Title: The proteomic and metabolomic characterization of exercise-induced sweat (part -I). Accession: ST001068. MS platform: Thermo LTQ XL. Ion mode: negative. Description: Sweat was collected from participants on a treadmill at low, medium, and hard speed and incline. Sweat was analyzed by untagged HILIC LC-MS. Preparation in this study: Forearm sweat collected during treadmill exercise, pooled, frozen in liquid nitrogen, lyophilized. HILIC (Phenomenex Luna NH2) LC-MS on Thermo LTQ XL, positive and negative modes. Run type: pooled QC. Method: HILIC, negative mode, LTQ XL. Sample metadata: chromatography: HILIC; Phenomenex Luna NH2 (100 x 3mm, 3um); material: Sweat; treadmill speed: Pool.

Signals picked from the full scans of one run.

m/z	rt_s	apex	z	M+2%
186.803	4	2.9e4	-	-
193.054	5	2.1e4	-	-
128.960	11	4.0e4	-	-
186.817	14	2.8e4	-	-
100.962	14	4.1e4	-	-
128.960	15	4.3e4	-	-
186.805	16	2.6e4	-	-
193.054	17	2.4e4	-	-
186.812	21	2.8e4	-	-
100.961	25	4.3e4	-	-
128.960	27	3.1e4	-	-
186.819	29	3.2e4	-	-
193.054	31	2.4e4	-	-
128.960	32	3.1e4	-	-
309.175	33	2.5e5	1	-
293.180	33	1.5e5	-	-
353.201	33	7.4e4	-	-
279.164	33	5.2e4	-	-
265.149	34	1.8e6	1	-
267.141	34	6.1e4	-	-
251.134	34	6.0e4	-	-
186.822	34	2.8e4	-	-
187.042	34	2.5e6	1	-
186.046	34	6.2e5	-	-
257.070	35	2.8e4	-	-
325.185	36	1.7e5	1	-
339.201	36	7.7e4	-	-
311.169	36	2.6e5	1	-
297.153	37	1.7e5	-	-
126.906	37	5.0e4	-	-
391.235	37	1.4e5	-	-
363.202	37	5.0e4	-	-
257.069	38	3.8e4	-	-
186.805	38	3.4e4	-	-
184.073	38	1.0e5	-	-
335.171	38	7.5e4	-	-
158.991	38	4.0e4	-	-
112.986	38	1.1e6	-	-
201.114	39	1.1e5	-	-
187.098	39	8.3e4	-	-
186.793	40	2.3e4	-	-
110.976	40	1.7e5	-	-
179.058	40	3.7e4	-	-
115.004	40	5.9e4	-	-
267.120	40	4.8e4	-	-
146.966	41	2.2e5	-	-
124.985	41	8.6e4	-	-
165.020	41	3.3e4	-	-
107.994	41	6.8e4	-	-
133.992	43	5.5e4	-	-
186.792	44	2.9e4	-	-
204.124	45	5.4e4	-	-
250.130	45	4.8e4	-	-
257.071	45	2.6e4	-	-
137.036	47	2.0e6	1	-
145.052	47	3.6e4	-	-
218.960	48	2.5e5	-	-
216.962	48	2.3e5	-	-
200.031	48	4.0e4	-	-
272.945	48	7.3e4	-	-
270.946	48	6.5e4	-	-
143.035	48	6.6e4	-	-
257.070	48	3.8e4	-	-
295.059	48	3.4e4	-	-
128.960	49	3.9e4	-	-
124.925	49	2.5e5	-	-
137.047	49	5.9e4	-	-
126.923	49	2.4e5	-	-
158.018	49	6.1e4	-	-
137.025	50	2.3e5	-	-
144.992	51	3.1e4	-	-
188.046	51	6.3e4	-	-
103.004	51	9.7e4	-	-
226.997	52	5.2e4	-	-
157.015	52	8.2e5	-	-
113.025	52	5.6e5	1	-
131.035	52	2.1e5	-	-
144.993	52	4.5e4	-	-
193.054	53	5.4e4	-	-
173.009	53	3.1e4	-	-
163.061	53	3.3e4	-	-
117.056	53	3.3e5	-	-
129.056	53	3.2e5	-	-
247.041	53	4.1e4	-	-
135.031	54	6.1e4	-	-
130.060	54	4.1e4	-	-
257.070	54	1.1e5	-	-
115.041	55	4.9e5	-	-
209.067	55	1.2e5	-	-
199.038	55	7.0e4	-	-
171.067	55	4.3e4	-	-
186.813	55	2.8e4	-	-
117.020	56	3.9e6	1	1
100.961	56	7.8e4	-	-
186.809	60	3.1e4	-	-
103.041	61	1.3e5	-	-
202.109	62	4.9e4	-	-
186.817	62	2.9e4	-	-
186.805	63	2.9e4	-	-
188.045	64	4.2e4	-	-
205.024	67	5.6e4	-	-
137.036	68	7.9e6	1	-
183.042	68	8.7e5	1	-
187.042	69	1.5e6	1	-
175.010	69	1.3e5	-	-
186.046	69	3.6e5	-	-
173.013	69	3.1e5	-	-
133.015	70	4.3e4	-	-
188.093	70	1.2e5	-	-
247.042	70	1.0e5	-	-
221.013	70	1.3e5	-	-
227.068	70	8.0e5	-	-
186.803	70	1.1e5	-	-
197.808	71	2.2e5	-	-
199.806	71	1.1e5	-	-
135.030	72	1.3e7	1	-
195.811	72	1.8e5	-	-
179.057	72	4.8e6	1	-
186.814	72	1.0e5	-	-
187.042	73	1.5e6	1	-
186.046	73	3.3e5	-	-
126.999	74	8.7e5	-	-
125.002	74	2.6e6	-	-
133.015	76	1.2e5	-	-
186.798	79	4.2e4	-	-
117.020	80	7.8e4	-	-
186.805	81	3.8e4	-	-
186.815	81	4.2e4	-	-
173.013	82	1.1e5	-	-
215.033	83	2.7e5	-	-
217.030	83	8.0e4	-	-
186.802	83	4.0e4	-	-
462.992	84	3.4e4	-	-
126.981	84	7.5e4	-	-
248.981	84	2.9e4	-	-
140.976	84	3.3e5	-	-
127.944	85	2.8e4	-	-
107.994	85	3.2e4	-	-
106.923	86	4.5e4	-	-
247.041	86	4.4e4	-	-
128.978	86	2.6e4	-	-
125.947	86	1.0e5	-	-
409.984	86	4.6e4	-	-
142.973	87	3.5e5	-	-
144.970	87	1.0e5	-	-
123.950	87	9.4e4	-	-
193.979	87	6.4e4	-	-
301.983	87	5.4e4	-	-
195.976	87	8.8e4	-	-
108.920	87	4.3e4	-	-
186.823	88	2.9e4	-	-
133.015	88	7.0e5	-	-
128.036	88	1.4e5	-	-
186.046	88	8.1e4	-	-
231.033	89	6.5e4	-	-
241.120	89	6.1e4	-	-
247.041	89	5.0e4	-	-
117.997	89	4.8e4	-	-
115.004	89	4.5e4	-	-
186.806	89	3.8e4	-	-
179.057	90	3.9e4	-	-
187.042	90	2.7e5	-	-
160.062	92	9.5e4	-	-
186.814	96	2.9e4	-	-
263.081	99	6.8e4	-	-
227.104	99	1.8e5	-	-
257.068	99	3.4e4	-	-
129.056	100	2.8e4	-	-
117.019	101	2.4e4	-	-
175.025	104	3.4e5	-	-
100.962	104	5.0e4	-	-
186.797	109	2.7e4	-	-
129.057	109	3.0e4	-	-
247.040	110	3.1e4	-	-
186.776	114	2.6e4	-	-
247.040	114	3.6e4	-	-
186.810	115	3.5e4	-	-
257.070	115	3.5e4	-	-
186.797	117	2.8e4	-	-
257.071	118	3.2e4	-	-
129.056	120	3.4e4	-	-
133.015	121	2.9e4	-	-
247.042	122	2.8e4	-	-
145.015	123	9.2e4	-	-
105.020	124	4.2e4	-	-
128.960	125	2.5e4	-	-
100.962	129	4.7e4	-	-
106.042	130	2.1e5	-	-
128.960	131	3.6e4	-	-
186.815	132	3.1e4	-	-
128.960	133	2.3e4	-	-
186.793	135	2.9e4	-	-
129.056	135	2.4e4	-	-
124.008	136	1.3e5	-	-
100.961	139	4.9e4	-	-
186.801	140	2.6e4	-	-
129.056	141	2.6e4	-	-
146.046	145	1.9e5	-	-
128.960	145	4.3e4	-	-
247.041	147	2.8e4	-	-
129.056	149	3.3e4	-	-
257.071	149	3.7e4	-	-
199.073	152	3.1e4	-	-
128.960	154	3.1e4	-	-
129.056	155	3.0e4	-	-
167.021	156	9.9e4	-	-
128.960	157	2.9e4	-	-
100.961	162	3.6e4	-	-
247.042	163	2.8e4	-	-
128.960	167	2.6e4	-	-
128.960	170	3.2e4	-	-
257.070	170	4.9e4	-	-
249.038	170	3.5e4	-	-
247.041	171	1.0e5	-	-
340.108	175	6.6e4	-	-
279.060	175	1.2e5	-	-
100.961	176	5.5e4	-	-
258.082	176	8.6e4	-	-
196.023	176	6.6e4	-	-
257.079	177	9.5e5	-	-
128.036	177	3.2e7	1	-
174.041	177	1.3e6	1	-
134.050	177	8.3e4	-	-
164.013	178	9.7e4	-	-
134.050	180	3.4e4	-	-
175.045	181	2.7e4	-	-
128.960	185	2.7e4	-	-
247.042	185	1.0e5	-	-
193.054	186	2.6e4	-	-
257.070	187	7.1e4	-	-
193.054	190	2.8e4	-	-
247.041	192	3.2e4	-	-
129.056	195	2.8e4	-	-
128.960	200	2.9e4	-	-
129.056	204	3.0e4	-	-
247.042	207	6.7e4	-	-
193.054	207	5.1e4	-	-
154.058	208	8.8e4	-	-
128.960	209	3.5e4	-	-
129.039	209	2.0e4	-	-
129.056	211	2.5e4	-	-
193.055	212	3.3e4	-	-
186.825	213	3.1e4	-	-
186.805	213	3.1e4	-	-
128.960	215	3.1e4	-	-
129.056	216	3.1e4	-	-
186.816	218	2.9e4	-	-
247.042	219	3.8e4	-	-
186.806	220	2.7e4	-	-
186.805	222	3.0e4	-	-
257.070	222	8.5e4	-	-
193.054	223	4.6e4	-	-
100.961	224	2.4e4	-	-
129.056	225	2.8e4	-	-
186.820	229	2.6e4	-	-
172.986	235	2.8e4	-	-
380.844	235	4.8e4	-	-
215.068	236	4.8e4	-	-
130.958	238	3.1e5	-	-
214.919	238	5.8e4	-	-
118.931	239	2.8e4	-	-
128.960	239	4.1e6	-	-
212.922	239	3.2e5	-	-
296.883	239	1.5e5	-	-
298.882	239	3.4e4	-	-
137.036	239	3.3e4	-	-
129.056	241	3.3e4	-	-
186.808	243	3.6e4	-	-
118.931	243	2.5e4	-	-
298.882	244	3.2e4	-	-
298.880	245	3.1e4	-	-
129.963	246	1.0e5	-	-
380.846	246	4.2e4	-	-
380.845	248	2.9e4	-	-
186.809	254	2.8e4	-	-
129.056	254	3.1e4	-	-
264.029	254	2.4e4	-	-
137.037	255	2.1e4	-	-
274.055	256	3.9e4	-	-
274.056	259	4.3e4	-	-
264.028	259	3.9e4	-	-
129.964	262	3.6e4	-	-
257.070	264	2.5e4	-	-
129.056	265	2.4e4	-	-
186.806	266	3.1e4	-	-
212.922	270	2.2e4	-	-
257.070	271	3.4e4	-	-
186.819	274	2.6e4	-	-
196.948	275	4.1e4	-	-
129.056	275	2.9e4	-	-
186.819	278	3.0e4	-	-
186.796	278	3.2e4	-	-
102.957	279	4.0e4	-	-
316.949	279	5.5e5	-	-
452.923	279	1.9e5	-	-
157.012	279	9.1e4	-	-
113.989	280	3.0e5	-	-
384.936	280	2.6e5	-	-
112.986	281	1.4e7	-	-
180.973	281	1.9e6	-	-
248.961	281	1.2e6	1	-
114.990	282	1.2e5	-	-
520.911	283	9.8e4	-	-
181.977	283	7.4e4	-	-
112.996	285	6.6e4	-	-
112.974	285	5.2e4	-	-
112.996	291	4.9e4	-	-
102.957	292	3.3e4	-	-
186.803	297	3.5e4	-	-
384.940	298	3.4e4	-	-
157.012	298	2.8e4	-	-
128.036	299	3.5e4	-	-
129.057	301	2.3e4	-	-
186.823	301	2.7e4	-	-
186.820	302	2.8e4	-	-
128.960	303	1.3e5	-	-
186.805	314	3.4e4	-	-
257.072	315	2.8e4	-	-
128.036	319	4.3e4	-	-
186.781	321	2.8e4	-	-
113.989	323	2.6e4	-	-
128.036	326	4.0e4	-	-
113.989	328	2.5e4	-	-
186.819	329	3.3e4	-	-
118.051	329	2.1e5	-	-
123.062	329	9.0e4	-	-
193.054	329	4.6e4	-	-
257.071	330	8.7e4	-	-
129.057	330	2.5e4	-	-
186.796	330	3.3e4	-	-
113.989	335	2.0e4	-	-
128.036	336	3.7e4	-	-
257.070	336	3.0e4	-	-
186.803	337	2.9e4	-	-
128.036	341	3.2e4	-	-
186.806	341	3.3e4	-	-
186.801	344	2.9e4	-	-
257.071	345	3.4e4	-	-
129.056	346	3.1e4	-	-
231.060	348	5.7e4	-	-
128.036	348	3.2e4	-	-
104.036	348	2.3e6	1	-
108.043	348	2.2e5	-	-
172.023	348	1.6e5	-	-
150.041	349	4.5e4	-	-
131.047	349	2.3e5	-	-
186.809	350	2.9e4	-	-
145.062	351	5.4e4	-	-
129.056	354	2.6e4	-	-
128.036	355	4.1e4	-	-
257.071	355	4.3e4	-	-
193.055	356	3.1e4	-	-
180.973	357	3.1e4	-	-
180.973	360	2.5e4	-	-
123.062	361	4.0e4	-	-
108.043	361	2.3e4	-	-
128.036	363	2.2e4	-	-
121.030	364	2.8e4	-	-
123.062	365	2.8e4	-	-
180.973	367	2.3e4	-	-
128.036	369	2.9e4	-	-
180.973	371	3.9e4	-	-
166.014	371	2.3e4	-	-
137.009	372	3.4e4	-	-
137.010	375	2.9e4	-	-
128.036	378	3.3e4	-	-
123.062	379	3.2e4	-	-
174.089	380	2.2e6	1	-
220.095	380	1.3e5	-	-
131.083	380	1.7e5	-	-
349.185	380	1.2e5	-	-
242.075	380	5.3e4	-	-
186.809	383	3.1e4	-	-
166.016	384	2.6e4	-	-
175.073	385	3.7e4	-	-
123.062	387	2.9e4	-	-
146.046	388	1.4e6	1	-
128.036	388	1.5e5	-	-
191.020	388	6.7e4	-	-
152.060	388	1.7e6	-	-
151.057	388	6.4e4	-	-
134.050	388	1.3e5	-	-
186.795	389	2.6e4	-	-
121.030	391	3.4e4	-	-
166.015	391	3.2e4	-	-
222.050	392	3.6e4	-	-
309.131	392	3.8e4	-	-
162.070	393	2.9e4	-	-
154.063	394	1.2e6	1	-
163.074	394	5.0e5	-	-
128.960	395	5.2e4	-	-
132.031	397	1.5e6	1	-
137.041	397	1.2e6	-	-
191.020	397	3.4e4	-	-
136.039	397	2.6e4	-	-
128.036	398	3.6e4	-	-
186.801	399	3.1e4	-	-
129.057	399	3.1e4	-	-
161.057	400	6.0e4	-	-
131.047	400	3.6e4	-	-
